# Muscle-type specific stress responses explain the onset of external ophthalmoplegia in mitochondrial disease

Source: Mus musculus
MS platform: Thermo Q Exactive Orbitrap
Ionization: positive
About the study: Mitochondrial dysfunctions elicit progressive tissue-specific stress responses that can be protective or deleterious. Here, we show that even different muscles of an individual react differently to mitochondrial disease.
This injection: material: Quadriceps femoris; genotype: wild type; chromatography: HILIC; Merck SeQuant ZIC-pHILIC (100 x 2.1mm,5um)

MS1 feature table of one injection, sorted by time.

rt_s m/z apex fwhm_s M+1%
583 364.117 1.4e5 7 -
583 274.948 1.3e5 5 -
584 203.223 6.9e5 17 -
584 238.876 6.2e5 14 -
584 257.065 2.5e5 6 -
584 236.149 1.3e5 5 -
584 247.129 1.3e5 6 -
585 124.999 2.8e5 8 -
586 341.844 1.3e6 6 -
586 439.802 1.2e6 5 -
586 247.140 7.7e5 10 -
586 395.812 7.6e5 5 -
586 230.922 7.3e5 7 -
586 501.802 6.9e5 5 -
586 358.947 5.3e5 6 -
586 334.022 4.4e5 6 -
586 100.076 3.7e5 15 -
586 148.043 3.6e5 13 -
586 60.045 2.6e5 17 -
587 83.060 2.7e6 6 -
587 259.898 2.4e6 7 -
587 464.861 1.8e6 6 -
587 283.879 1.6e6 6 -
587 420.870 1.5e6 6 -
587 401.846 1.2e6 6 -
587 301.890 9.8e5 5 -
587 553.169 8.9e5 5 -
587 502.816 8.7e5 6 -
587 104.107 7.3e5 5 -
587 564.817 5.2e5 5 -
587 403.844 4.9e5 5 -
587 86.096 4.1e5 6 -
587 275.124 4.0e5 10 -
587 236.992 3.9e5 7 -
587 247.922 3.9e5 8 -
587 345.078 3.8e5 7 -
587 480.012 3.7e5 3 -
587 305.145 3.1e5 7 -
587 345.880 2.5e5 3 -
587 442.055 2.1e5 5 -
587 155.154 1.9e5 9 -
589 366.901 2.6e6 6 -
589 245.924 2.5e6 7 -
589 60.081 1.9e6 15 -
589 527.875 1.6e6 6 -
589 459.036 1.6e6 6 -
589 258.121 1.4e6 9 -
589 529.872 6.7e5 5 -
589 410.891 5.0e5 6 -
589 245.080 4.2e5 8 -
589 498.232 2.8e5 6 -
589 446.850 2.7e5 6 -
589 204.123 2.5e5 6 -
589 205.929 2.4e5 7 -
590 408.894 1.6e6 6 -
590 614.933 1.5e6 5 -
590 421.081 1.5e6 6 -
590 259.108 1.4e6 7 -
590 125.000 1.1e6 8 -
590 491.916 1.1e6 5 -
590 533.909 7.6e5 6 -
590 652.889 5.8e5 5 -
590 546.095 4.4e5 7 -
590 58.064 3.6e5 7 -
590 366.144 3.4e5 7 -
590 276.123 2.6e5 8 -
590 283.110 2.1e5 7 -
590 227.031 2.0e5 8 -
590 257.667 2.0e5 6 -
591 184.073 2.3e6 8 -
591 701.992 1.7e6 6 36
591 284.107 1.0e6 8 -
591 64.526 6.8e5 8 -
591 58.065 6.1e5 8 -
591 495.953 5.5e5 6 -
591 616.931 5.0e5 6 -
591 639.484 5.0e5 5 67
591 218.109 4.8e5 8 -
591 332.982 4.4e5 6 -
591 745.981 4.3e5 5 -
591 273.119 4.2e5 7 -
591 98.984 3.8e5 5 -
591 71.073 3.8e5 6 -
591 248.119 3.6e5 5 -
591 258.551 3.0e5 7 -
591 59.073 2.6e5 6 -
591 59.072 2.0e5 6 -
592 255.145 1.3e6 6 -
592 126.029 9.9e5 9 -
592 620.968 9.2e5 7 -
592 219.027 6.6e5 21 -
592 658.462 2.9e5 5 -
592 59.889 2.5e5 6 -
593 789.050 1.3e6 9 -
593 520.088 1.2e6 10 -
593 666.033 1.2e6 8 -
593 251.026 6.8e5 8 -
593 59.890 5.0e5 7 -
593 430.193 4.5e5 7 -
593 198.097 2.7e5 9 -
593 156.077 2.5e5 14 -
594 125.985 1.3e6 9 -
594 645.058 1.1e6 7 45
594 251.023 9.0e5 8 -
594 725.051 5.8e5 3 -
594 86.060 3.8e5 20 -
594 290.989 3.5e5 7 -
596 768.120 7.4e5 6 -
596 55.673 6.4e5 8 -
596 81.045 5.9e5 21 -
596 457.997 4.1e5 8 -
596 664.537 3.9e5 7 -
596 55.672 3.6e5 6 -
597 751.094 2.2e6 8 -
597 389.179 9.2e5 6 -
597 707.565 8.3e5 6 -
597 562.082 6.7e5 6 -
598 348.070 2.2e6 7 -
598 643.107 1.8e6 8 -
598 395.073 9.6e5 9 -
598 57.045 9.4e5 7 -
598 437.067 8.6e5 8 -
599 295.026 1.2e6 9 -
599 80.964 6.2e5 13 -
600 757.149 1.9e6 8 -
600 145.044 1.4e6 9 -
600 670.092 8.2e5 5 -
601 382.106 2.5e6 12 -
601 125.984 1.1e6 17 -
603 57.045 2.1e6 7 -
603 465.099 1.8e6 10 -
604 127.019 2.0e6 20 -
605 388.161 2.7e6 12 -
605 775.312 2.0e6 6 -
605 763.203 1.9e6 8 -
605 57.019 4.8e5 7 -
606 87.079 2.9e6 21 -
606 650.299 2.3e6 8 -
606 769.258 2.2e6 7 -
606 91.687 6.3e5 24 -
607 551.131 2.3e6 13 -
607 115.050 1.1e6 20 -
608 394.216 9.7e5 8 -
610 557.186 1.6e6 10 -
610 432.171 1.3e6 10 -
610 245.136 8.6e5 9 -
612 301.102 1.0e6 12 -
613 439.161 2.7e6 7 -
613 295.047 2.5e6 16 -
613 207.989 1.9e6 8 -
613 152.022 1.3e6 6 -
613 115.070 9.7e5 22 -
613 272.091 8.4e5 6 -
614 132.120 2.2e6 9 -
614 433.106 2.2e6 8 -
614 477.116 1.4e6 5 -
614 230.096 1.1e6 12 -
615 148.074 1.8e6 8 -
615 653.129 6.7e5 6 -
615 76.021 4.2e5 7 -
616 179.048 2.4e6 7 -
616 454.160 1.6e6 6 -
616 224.986 8.3e5 3 -
616 509.017 7.0e5 6 -
618 384.003 2.9e6 7 -
618 171.077 1.1e6 9 -
618 615.174 1.1e6 7 -
618 208.973 1.0e6 6 -
618 343.164 1.0e6 9 -
618 421.959 5.8e5 6 -
618 260.944 5.6e5 5 -
619 101.071 1.8e6 12 -
619 132.102 1.6e6 6 -
619 87.055 1.1e6 23 -
619 178.873 4.8e5 7 -
619 386.000 4.5e5 7 -
619 364.065 3.4e5 7 -
620 171.017 1.1e6 6 -
620 190.119 8.7e5 7 -
620 326.108 8.3e5 10 -
620 120.066 8.3e5 30 -
620 96.928 7.6e5 7 -
621 176.875 2.4e6 8 -
621 377.099 1.4e6 7 -
621 123.055 1.3e6 15 -
621 203.223 1.0e6 19 -
621 348.070 7.9e5 13 -
621 295.081 7.7e5 7 -
621 258.110 6.4e5 9 -
621 56.050 3.4e5 16 -
622 250.051 2.0e6 8 -
622 169.061 1.8e6 6 -
622 194.118 4.6e5 12 -
622 270.064 4.2e5 9 -
623 288.075 9.8e5 9 -
623 242.133 6.1e5 12 -
623 70.065 4.5e5 16 -
625 303.026 2.9e6 8 -
625 222.029 1.8e6 6 -
625 358.183 1.6e6 9 -
